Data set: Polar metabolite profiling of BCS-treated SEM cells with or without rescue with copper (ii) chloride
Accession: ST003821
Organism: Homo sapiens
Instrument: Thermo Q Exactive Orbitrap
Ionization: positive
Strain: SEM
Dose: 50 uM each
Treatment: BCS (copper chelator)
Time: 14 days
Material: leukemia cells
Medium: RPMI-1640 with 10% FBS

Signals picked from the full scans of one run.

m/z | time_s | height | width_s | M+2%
133.032 | 388 | 5.0e6 | 18 | 4
232.081 | 388 | 2.6e6 | 21 | -
155.069 | 388 | 1.5e6 | 22 | -
144.982 | 388 | 1.2e6 | 146 | -
156.072 | 390 | 3.3e7 | 22 | -
188.071 | 390 | 6.8e6 | 21 | -
109.063 | 390 | 1.8e6 | 21 | -
158.068 | 390 | 1.5e6 | 21 | -
141.066 | 391 | 4.3e6 | 15 | -
159.076 | 391 | 3.7e6 | 12 | -
118.086 | 402 | 7.9e6 | 6 | -
185.092 | 402 | 2.7e6 | 6 | -
139.119 | 402 | 2.0e6 | 6 | -
155.082 | 402 | 1.9e6 | 6 | -
234.077 | 402 | 1.1e6 | 58 | -
367.004 | 402 | 9.9e5 | 6 | -
191.103 | 402 | 9.7e5 | 7 | -
102.128 | 408 | 4.4e6 | 21 | -
203.103 | 408 | 2.5e6 | 21 | -
203.139 | 416 | 9.3e5 | 18 | -
161.165 | 416 | 9.2e5 | 21 | -
158.154 | 418 | 2.3e6 | 16 | -
185.092 | 422 | 2.3e6 | 12 | -
173.201 | 422 | 1.6e6 | 636 | -
120.066 | 425 | 7.8e6 | 24 | -
388.986 | 425 | 3.4e6 | 7 | 9
436.141 | 425 | 3.2e6 | 9 | -
219.097 | 425 | 1.7e6 | 9 | -
157.061 | 427 | 7.9e6 | 6 | 1
257.077 | 427 | 5.7e6 | 9 | -
139.050 | 427 | 4.8e6 | 9 | -
367.004 | 427 | 3.9e6 | 9 | 9
201.087 | 427 | 3.1e6 | 9 | -
130.050 | 427 | 2.3e6 | 9 | -
171.149 | 427 | 1.9e6 | 692 | -
245.077 | 427 | 1.8e6 | 10 | -
275.087 | 427 | 1.6e6 | 10 | -
171.076 | 427 | 1.4e6 | 10 | -
256.093 | 427 | 1.2e6 | 9 | -
168.029 | 427 | 1.1e6 | 7 | -
231.097 | 427 | 1.0e6 | 10 | -
189.087 | 427 | 9.8e5 | 9 | -
154.050 | 427 | 8.7e5 | 9 | -
202.071 | 427 | 8.6e5 | 10 | -
122.084 | 428 | 1.2e7 | 4 | -
88.112 | 428 | 7.5e6 | 21 | -
303.081 | 428 | 3.1e6 | 9 | -
194.048 | 428 | 2.8e6 | 9 | -
72.081 | 428 | 2.0e6 | 10 | -
148.060 | 428 | 1.4e6 | 9 | -
205.118 | 428 | 1.4e6 | 10 | -
217.082 | 428 | 1.3e6 | 9 | -
124.100 | 430 | 1.7e7 | 10 | -
118.086 | 430 | 1.5e7 | 10 | -
77.091 | 430 | 4.2e6 | 10 | -
173.056 | 430 | 2.9e6 | 9 | -
234.097 | 430 | 1.1e6 | 13 | -
191.103 | 430 | 9.5e5 | 19 | -
121.081 | 434 | 1.9e6 | 7 | -
149.023 | 436 | 2.6e6 | 61 | -
114.091 | 436 | 1.6e6 | 71 | -
116.071 | 437 | 2.3e8 | 16 | -
122.084 | 437 | 5.2e7 | 16 | -
117.074 | 437 | 1.4e7 | 16 | -
70.065 | 437 | 4.8e6 | 15 | -
75.075 | 437 | 2.4e6 | 16 | -
116.074 | 440 | 1.6e6 | 15 | 61
219.097 | 452 | 8.9e5 | 21 | -
136.076 | 453 | 6.0e6 | 13 | -
147.044 | 453 | 1.0e6 | 13 | -
192.108 | 455 | 3.8e7 | 13 | -
182.081 | 455 | 2.1e7 | 13 | 1
145.100 | 455 | 9.0e6 | 13 | -
174.085 | 455 | 8.6e6 | 13 | -
165.055 | 455 | 5.3e6 | 13 | -
130.068 | 455 | 3.4e6 | 13 | -
256.093 | 455 | 2.2e6 | 15 | -
191.105 | 455 | 2.2e6 | 13 | -
123.044 | 455 | 1.8e6 | 12 | -
156.074 | 455 | 1.7e6 | 13 | -
189.087 | 456 | 1.1e7 | 13 | 1
171.076 | 456 | 5.3e6 | 13 | 11
127.076 | 456 | 1.9e6 | 13 | -
128.071 | 456 | 9.3e5 | 15 | -
206.102 | 458 | 6.2e6 | 19 | -
170.092 | 458 | 1.9e6 | 18 | -
122.081 | 464 | 1.4e6 | 13 | -
194.102 | 464 | 1.3e6 | 31 | -
187.071 | 465 | 7.0e6 | 19 | -
217.082 | 465 | 3.1e6 | 21 | -
169.061 | 465 | 1.1e6 | 19 | -
162.112 | 468 | 1.4e7 | 12 | 1
146.118 | 470 | 5.9e6 | 13 | -
175.108 | 483 | 3.4e6 | 12 | -
233.113 | 483 | 1.2e6 | 13 | -
166.053 | 485 | 1.5e7 | 10 | 6
104.071 | 485 | 2.5e6 | 29 | -
149.027 | 485 | 1.3e6 | 10 | -
172.067 | 486 | 3.0e6 | 10 | -
203.066 | 488 | 2.2e7 | 12 | -
